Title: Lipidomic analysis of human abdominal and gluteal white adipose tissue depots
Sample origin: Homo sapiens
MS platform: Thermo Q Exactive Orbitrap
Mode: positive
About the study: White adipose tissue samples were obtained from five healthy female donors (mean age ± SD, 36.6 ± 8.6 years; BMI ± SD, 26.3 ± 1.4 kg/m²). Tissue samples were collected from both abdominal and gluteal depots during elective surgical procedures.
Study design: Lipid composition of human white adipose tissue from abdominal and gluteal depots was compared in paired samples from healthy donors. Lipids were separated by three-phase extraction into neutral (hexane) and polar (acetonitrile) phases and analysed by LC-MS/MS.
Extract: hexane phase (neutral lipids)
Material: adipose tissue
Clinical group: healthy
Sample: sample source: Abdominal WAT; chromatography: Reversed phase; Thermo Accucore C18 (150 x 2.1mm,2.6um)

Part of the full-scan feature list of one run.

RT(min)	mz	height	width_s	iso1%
0.86	298.2227	2.9e5	8	-
0.86	400.2546	2.8e5	16	-
0.86	300.2782	2.3e5	14	29
0.86	372.2595	2.3e5	11	-
0.86	269.1373	2.1e5	11	-
0.86	279.1806	9.9e4	54	-
0.86	287.1479	9.8e4	30	-
0.86	260.1499	8.9e4	14	-
0.91	268.2123	9.9e5	11	-
0.91	299.1106	5.3e5	11	-
0.91	255.1574	4.6e5	16	-
0.91	309.2274	3.3e5	11	-
0.91	277.1286	2.6e5	8	-
0.91	253.2276	2.1e5	11	-
0.91	293.1963	2.0e5	19	-
0.91	310.2228	9.4e4	27	-
0.95	291.2534	2.2e5	13	-
0.95	368.2646	9.5e4	19	-
0.95	369.2619	6.0e4	21	-
1.00	260.2588	1.0e6	8	-
1.00	816.5691	4.8e5	11	45
1.00	451.2311	2.6e5	14	-
1.00	395.3648	2.4e5	11	-
1.00	474.3074	2.2e5	13	-
1.00	299.1835	1.9e5	8	-
1.00	343.1314	1.9e5	11	-
1.00	861.5978	1.2e5	16	-
1.00	904.6211	8.5e4	16	-
1.00	344.2434	8.0e4	62	-
1.00	332.2436	7.1e4	19	-
1.00	447.2793	7.0e4	29	-
1.00	642.5325	6.7e4	176	-
1.00	545.4615	5.2e4	27	-
1.04	304.3002	1.2e6	11	21
1.04	284.3316	1.1e6	72	18
1.04	772.5427	1.0e6	13	41
1.04	376.3063	7.9e5	11	22
1.04	357.1475	7.0e5	11	-
1.04	371.1631	4.8e5	14	-
1.04	326.1965	4.4e5	11	-
1.04	375.3221	3.9e5	14	-
1.04	343.2958	3.9e5	8	-
1.04	354.2282	3.6e5	11	-
1.04	311.1855	3.4e5	11	-
1.04	362.2887	3.2e5	8	-
1.04	371.3273	3.1e5	8	-
1.04	356.2435	3.1e5	11	-
1.04	417.8032	3.0e5	16	-
1.04	512.4165	2.8e5	16	-
1.04	392.2650	2.4e5	14	-
1.04	271.1888	2.3e5	14	-
1.04	265.1804	2.3e5	14	-
1.04	258.2794	2.3e5	8	-
1.04	682.3639	2.2e5	11	-
1.04	294.2642	2.2e5	8	-
1.04	267.1235	2.2e5	8	-
1.04	288.2537	2.1e5	13	-
1.04	337.2007	2.1e5	11	-
1.04	298.3471	2.0e5	19	-
1.04	256.2636	2.0e5	11	-
1.04	460.2940	1.8e5	11	-
1.04	295.1906	1.8e5	14	-
1.04	255.1961	1.7e5	11	-
1.04	477.0965	1.7e5	8	-
1.04	382.2590	1.7e5	8	-
1.04	286.3105	1.7e5	8	-
1.04	328.2122	1.6e5	13	-
1.04	336.3114	1.5e5	14	-
1.04	448.3641	1.4e5	8	-
1.04	341.2691	1.3e5	11	-
1.04	302.2333	1.3e5	13	-
1.04	557.3671	1.2e5	19	-
1.04	592.3735	1.1e5	13	-
1.04	376.2702	1.0e5	16	-
1.04	332.2800	9.9e4	13	-
1.04	253.1439	9.5e4	19	-
1.04	372.2386	9.4e4	21	-
1.04	299.2222	9.1e4	13	-
1.04	358.2957	9.0e4	8	-
1.04	258.2068	8.5e4	16	-
1.04	251.1647	8.1e4	29	-
1.04	370.2229	8.1e4	11	-
1.04	469.3937	8.0e4	16	-
1.04	358.2230	7.9e4	22	-
1.04	363.3106	7.5e4	16	-
1.04	490.3750	7.1e4	24	-
1.04	834.6157	7.1e4	30	-
1.04	404.3014	6.8e4	27	-
1.04	722.5942	6.6e4	99	-
1.04	263.2013	6.5e4	35	-
1.04	301.1650	6.5e4	16	-
1.04	667.9817	6.4e4	19	-
1.04	316.2485	6.2e4	35	-
1.04	257.1748	5.8e4	21	-
1.08	330.3370	4.5e5	16	-
1.08	318.1916	2.1e5	14	-
1.08	624.4424	5.8e4	70	-
1.08	586.5419	5.1e4	27	-
1.13	250.8043	8.4e4	13	-
1.13	297.1697	7.8e4	21	-
